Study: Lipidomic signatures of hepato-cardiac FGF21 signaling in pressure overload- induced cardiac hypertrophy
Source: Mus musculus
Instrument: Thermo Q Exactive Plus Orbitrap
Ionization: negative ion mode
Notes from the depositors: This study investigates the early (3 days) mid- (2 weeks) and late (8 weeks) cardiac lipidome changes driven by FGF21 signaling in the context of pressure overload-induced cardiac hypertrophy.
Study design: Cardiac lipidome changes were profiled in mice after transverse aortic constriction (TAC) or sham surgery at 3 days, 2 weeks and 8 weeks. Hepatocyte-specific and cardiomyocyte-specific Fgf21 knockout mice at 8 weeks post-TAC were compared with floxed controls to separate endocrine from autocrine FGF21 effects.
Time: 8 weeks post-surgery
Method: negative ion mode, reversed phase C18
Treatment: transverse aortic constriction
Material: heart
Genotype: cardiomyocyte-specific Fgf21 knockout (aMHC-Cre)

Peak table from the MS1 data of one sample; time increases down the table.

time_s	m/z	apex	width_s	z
334	894.549	8.8e4	11	1
334	205.008	6.5e4	48	-
334	515.015	6.5e4	30	-
335	712.493	3.9e5	7	1
335	888.577	7.2e4	7	-
335	773.525	1.2e5	9	-
335	808.514	1.0e5	13	1
335	609.038	6.0e4	14	-
336	359.846	7.7e4	15	-
336	808.551	6.1e4	6	-
336	224.995	6.0e4	54	-
337	391.003	6.2e4	10	-
337	832.550	1.3e5	8	1
337	209.849	8.4e4	10	-
337	423.008	6.7e4	7	-
337	161.912	6.5e4	10	-
338	240.825	3.9e5	12	-
338	207.878	1.4e5	11	-
338	204.878	7.7e4	12	-
338	419.033	7.5e4	11	-
338	455.014	6.4e4	13	-
338	301.866	6.0e4	7	-
339	158.081	4.1e5	4	-
339	201.858	3.1e5	12	-
339	330.857	2.1e5	11	-
339	332.856	1.6e5	10	-
339	198.863	1.6e5	11	-
339	178.858	1.3e5	7	-
339	216.853	1.2e5	13	-
339	174.860	1.2e5	12	-
339	911.438	1.1e5	7	1
339	247.824	7.6e4	11	-
339	201.879	7.5e4	10	-
339	205.877	6.9e4	13	-
339	417.017	6.7e4	37	-
339	862.434	6.0e4	5	-
340	248.826	2.5e5	11	-
340	212.910	1.3e5	15	-
340	338.858	1.3e5	12	-
340	777.528	8.7e4	4	-
340	961.453	8.0e4	6	-
340	243.953	7.9e4	13	-
340	215.845	7.6e4	12	-
341	822.530	2.0e5	10	1
341	787.540	6.1e4	6	-
342	242.823	2.5e5	12	-
342	335.857	1.5e5	11	-
342	784.551	7.9e4	9	1
342	230.988	6.9e4	9	-
343	244.897	4.0e5	10	-
343	336.856	3.9e5	11	-
343	245.824	2.6e5	10	-
343	333.857	2.6e5	12	-
343	258.901	2.3e5	11	-
343	926.593	2.1e5	8	1
343	198.903	1.8e5	10	-
343	183.916	1.3e5	11	-
343	217.878	1.1e5	11	-
343	182.861	1.0e5	14	-
343	304.866	7.3e4	10	-
343	302.865	6.5e4	8	-
343	308.998	6.4e4	16	-
343	171.884	6.0e4	10	-
344	158.081	3.8e5	9	-
344	245.895	3.0e5	13	-
344	334.855	2.7e5	12	-
344	861.587	1.7e5	9	1
344	243.906	1.5e5	12	-
344	773.535	1.1e5	11	-
344	491.342	8.8e4	6	-
344	227.906	8.5e4	11	-
344	202.856	8.2e4	11	-
344	206.850	6.3e4	12	-
344	780.519	6.2e4	6	-
344	1179.738	8.1e4	5	-
344	240.911	6.6e4	12	-
344	937.454	6.3e4	5	-
345	847.535	2.1e5	7	1
345	226.909	7.2e4	25	-
346	843.593	4.2e5	41	-
346	820.551	3.9e5	7	1
346	866.593	1.8e5	6	1
347	537.329	1.6e5	4	-
347	902.593	1.5e5	8	-
347	342.855	1.2e5	20	-
347	840.622	1.2e5	52	-
347	397.031	7.0e4	17	-
348	323.014	1.1e5	17	-
348	236.995	7.1e4	62	-
348	176.997	6.9e4	48	-
348	547.021	6.5e4	8	-
349	999.491	3.0e5	20	1
349	998.491	2.2e5	17	-
349	918.548	2.0e5	16	-
349	733.503	1.9e5	15	-
349	236.930	1.6e5	28	-
350	729.472	2.0e5	5	-
350	543.046	1.3e5	5	-
351	200.939	2.8e5	36	-
351	834.567	2.0e5	4	-
351	175.887	1.8e5	9	-
351	243.077	1.7e5	15	-
351	255.232	1.6e5	10	-
351	353.024	8.9e4	11	-
352	163.886	4.1e5	9	-
352	160.885	3.7e5	13	-
352	206.941	3.6e5	11	-
352	224.879	3.1e5	14	-
352	203.940	3.1e5	40	-
352	687.545	2.3e5	7	-
352	176.886	1.9e5	11	-
352	163.888	1.3e5	10	-
352	688.537	1.1e5	5	-
352	849.744	1.1e5	12	-
353	218.877	3.8e5	8	-
353	694.482	2.7e5	7	-
353	725.642	2.7e5	9	-
353	154.973	1.0e5	6	-
353	393.018	7.4e4	9	-
354	216.879	4.0e5	11	-
354	712.493	3.6e5	5	-
354	746.613	2.4e5	19	-
354	178.887	2.1e5	18	-
354	800.524	1.4e5	13	-
354	180.889	1.3e5	12	-
354	172.888	1.2e5	13	-
354	180.972	1.2e5	22	-
354	258.007	1.2e5	12	-
355	157.884	3.6e5	12	-
355	247.000	1.5e5	38	-
355	298.156	1.2e5	10	-
355	235.108	1.1e5	17	-
355	305.023	1.1e5	14	-
355	284.998	9.2e4	9	-
355	368.999	9.1e4	16	-
355	225.124	8.0e4	25	-
356	164.888	2.3e5	12	-
356	174.076	1.7e5	8	-
356	325.180	1.5e5	7	-
356	351.009	1.3e5	26	-
356	176.997	8.0e4	23	-
357	942.394	4.0e5	5	-
357	150.888	3.9e5	5	-
357	919.443	3.8e5	6	1
357	947.395	3.8e5	5	-
357	180.858	2.5e5	5	-
357	162.887	2.4e5	6	-
357	178.858	2.3e5	6	-
357	918.445	2.3e5	7	-
357	158.889	2.0e5	10	-
357	798.529	1.8e5	4	-
357	742.632	1.4e5	6	-
357	160.973	1.4e5	10	-
357	197.002	1.2e5	15	-
357	250.995	1.1e5	80	-
357	196.878	9.0e4	10	-
359	473.283	2.5e5	40	-
359	161.888	1.2e5	18	-
359	262.995	7.5e4	20	-
360	291.007	1.1e5	35	-
360	339.008	1.0e5	16	-
360	200.997	9.0e4	19	-
360	874.561	8.9e4	16	-
360	152.996	7.9e4	18	-
360	343.003	7.2e4	7	-
360	281.006	6.0e4	6	-
360	323.014	1.3e5	12	-
360	822.567	1.1e5	6	1
360	716.503	1.0e5	6	-
360	233.930	9.7e4	24	-
360	353.025	9.2e4	16	-
360	519.027	8.3e4	12	-
360	154.973	7.7e4	7	-
360	597.055	7.2e4	5	-
360	517.031	6.6e4	14	-
360	575.053	6.3e4	8	-
360	533.042	6.1e4	12	-
361	241.010	1.5e5	14	-
361	192.988	9.0e4	21	-
361	469.030	8.9e4	11	-
361	447.028	8.9e4	18	-
361	497.025	7.5e4	18	-
361	212.997	7.2e4	24	-
361	177.888	7.0e4	13	-
361	619.021	6.8e4	8	-
361	308.998	6.3e4	8	-
361	224.998	6.1e4	9	-
361	399.010	6.1e4	8	-
362	341.004	9.5e4	17	-
362	417.017	8.0e4	4	-
362	369.036	7.2e4	15	-
362	340.860	6.7e4	6	-
362	417.037	6.3e4	7	-
362	245.004	6.1e4	5	-
363	816.555	2.0e5	7	-
363	1025.507	1.9e5	8	1
363	720.498	9.2e4	10	-
363	778.539	8.9e4	6	-
363	226.994	7.6e4	19	-
363	172.097	3.5e5	16	-
363	230.931	8.4e4	9	-
363	529.031	7.8e4	19	-
363	561.037	7.2e4	18	-
363	601.031	7.2e4	10	-
363	401.042	6.6e4	11	-
364	893.567	1.4e5	8	1
364	866.548	1.3e5	9	-
364	342.855	9.8e4	7	-
364	944.564	9.4e4	6	-
364	341.858	8.6e4	8	-
365	814.561	3.2e5	15	1
365	838.541	1.7e5	12	1
365	355.020	1.1e5	16	-
365	1024.507	1.1e5	8	-
365	845.598	7.8e4	17	-
365	547.022	7.5e4	17	-
365	479.034	6.9e4	6	-
366	990.554	1.4e5	8	1
366	817.559	1.2e5	9	-
366	180.988	8.5e4	20	-
366	235.145	8.2e4	17	-
366	611.034	7.6e4	18	-
366	813.528	6.6e4	7	-
367	760.559	7.6e4	5	-
367	222.999	6.7e4	17	-
367	301.012	6.3e4	5	-
367	178.857	1.2e5	3	-
367	219.113	8.6e4	17	-
367	836.580	8.4e4	8	-
367	212.997	7.7e4	10	-
367	234.999	6.6e4	14	-
368	186.112	1.4e5	21	-
368	839.619	1.1e5	18	-
368	709.647	1.1e5	19	-
368	583.040	7.1e4	17	-
368	838.561	6.5e4	12	-
369	859.588	4.1e5	21	1
369	843.593	3.8e5	24	1
369	246.824	2.5e5	8	-
369	336.856	1.6e5	10	-
369	242.906	1.6e5	9	-
369	240.825	1.5e5	8	-
369	243.824	1.4e5	8	-
369	207.878	1.0e5	6	-
369	772.526	9.7e4	9	1
369	814.540	8.8e4	6	1
369	363.029	7.5e4	11	-
369	750.509	7.4e4	9	1
369	201.879	6.2e4	9	-
369	273.017	6.1e4	17	-
370	762.601	2.3e5	19	-
370	210.848	1.5e5	9	-
370	209.849	1.5e5	10	-
370	176.858	1.4e5	4	-
370	201.858	1.2e5	9	-
370	221.129	1.1e5	19	-
370	174.955	1.1e5	21	-
370	248.826	1.0e5	9	-
370	161.912	1.0e5	7	-
370	333.856	9.2e4	7	-
370	211.849	9.2e4	10	-
370	242.823	8.9e4	8	-
370	212.845	7.5e4	8	-
370	481.013	7.5e4	18	-
370	455.014	7.3e4	17	-
370	487.020	7.3e4	10	-
370	330.857	7.2e4	7	-
370	495.028	7.0e4	8	-
370	166.086	6.8e4	17	-
370	216.853	6.7e4	7	-
370	479.034	6.6e4	7	-
370	205.877	6.4e4	9	-
370	159.055	6.2e4	18	-
371	937.454	3.4e5	7	1
371	177.859	3.1e5	11	-
371	174.860	2.6e5	11	-
371	258.901	1.3e5	7	-
371	244.823	1.2e5	11	-
371	279.164	9.7e4	6	-
371	214.851	9.2e4	9	-
371	199.850	9.1e4	8	-
371	659.514	7.8e4	7	-
371	527.035	7.6e4	11	-
371	293.180	7.0e4	10	-
371	731.623	6.2e4	11	-
371	353.201	6.1e4	11	-
372	182.860	1.8e5	10	-
372	206.850	1.4e5	10	-
372	856.511	1.1e5	6	1
372	193.926	1.0e5	23	-
372	1010.410	7.9e4	4	1
372	559.041	6.9e4	13	-
372	202.993	6.3e4	15	-
372	651.049	6.0e4	5	-
372	992.461	1.8e5	7	1
372	214.846	8.7e4	9	-
372	1009.412	6.5e4	3	-
373	178.858	3.0e5	11	-
373	179.859	1.5e5	11	-
373	176.858	1.3e5	4	-
373	279.171	1.0e5	10	-
373	180.855	9.5e4	12	-
373	349.013	8.6e4	11	-
373	218.129	7.4e4	14	-
373	543.046	6.8e4	17	-
373	859.444	6.3e4	5	-
373	792.546	6.2e4	7	-
374	180.858	3.9e5	12	-
374	810.567	2.8e5	7	1
374	212.849	2.8e5	10	-
374	253.119	8.1e4	20	-
374	465.018	7.4e4	21	-
374	334.997	7.3e4	11	-
374	334.855	7.2e4	8	-
374	265.010	6.4e4	18	-
375	182.855	1.2e5	14	-
375	150.888	9.2e4	12	-
375	832.423	7.3e4	6	-
375	431.016	6.6e4	7	-
375	537.039	6.1e4	4	-
375	645.057	6.0e4	10	-
376	759.519	2.2e5	18	-
376	208.848	8.5e4	10	-
376	367.004	7.5e4	9	-
376	413.005	7.4e4	3	-
377	176.858	1.2e5	3	-
377	267.010	1.2e5	6	-
377	463.023	1.0e5	11	-
377	974.491	9.9e4	4	-
377	204.988	8.5e4	19	-
377	577.032	6.8e4	19	-
377	395.035	6.2e4	12	-
378	789.696	3.4e5	10	-
378	780.518	3.3e5	8	-
378	843.551	2.1e5	11	-
378	212.997	1.3e5	3	-
378	940.538	1.2e5	5	-
378	235.003	8.3e4	9	-
380	861.443	1.5e5	10	-
380	190.887	3.4e5	5	-
380	865.441	2.6e5	10	-
381	816.533	2.6e5	6	-
381	255.233	1.9e5	8	-
381	248.973	1.7e5	38	-
381	311.163	1.4e5	23	-
381	495.028	1.3e5	7	-
382	943.394	3.5e5	10	-
383	860.439	3.9e5	6	-
383	848.545	2.9e5	11	1
383	910.438	2.3e5	11	-
383	192.889	2.0e5	6	-
383	761.818	1.3e5	7	-
384	878.429	3.7e5	10	1
384	806.535	3.2e5	9	-
384	911.438	3.1e5	7	1
384	746.613	1.7e5	18	-
384	214.851	1.6e5	14	-
384	745.502	1.2e5	4	-
385	830.496	2.2e5	10	-
385	210.848	1.4e5	3	-
385	778.552	1.2e5	6	-
385	206.941	1.2e5	8	-
386	758.513	3.5e5	8	-
386	224.880	9.5e4	5	-
386	233.004	7.1e4	6	-
387	818.535	3.2e5	15	1
387	844.596	1.4e5	14	-
387	198.941	1.2e5	7	-
387	221.878	1.1e5	7	-
387	250.994	1.1e5	7	-
387	1001.507	9.0e4	6	-
387	222.999	7.8e4	4	-
387	243.077	7.2e4	4	-
387	673.052	6.8e4	4	-
387	234.999	6.5e4	6	-
388	180.858	3.6e5	15	-
388	212.848	2.6e5	11	-
388	349.013	1.1e5	11	-
388	211.849	9.8e4	12	-
388	866.583	9.7e4	7	-
388	243.824	9.5e4	4	-
388	869.566	8.4e4	4	-
388	445.032	8.3e4	7	-
388	180.988	7.9e4	41	-
389	200.858	3.4e5	11	-
389	178.858	2.8e5	9	-
389	580.495	1.5e5	5	-
389	209.849	1.5e5	7	-
389	246.824	1.3e5	6	-
389	176.858	1.2e5	5	-
389	591.047	6.7e4	7	-
390	904.444	3.3e5	10	-
390	937.454	3.1e5	11	1
390	174.860	2.9e5	10	-
390	969.410	2.2e5	8	-
390	182.860	1.7e5	14	-
390	182.855	1.6e5	9	-
390	381.020	9.5e4	33	-
390	179.856	9.2e4	7	-
390	182.986	6.1e4	7	-
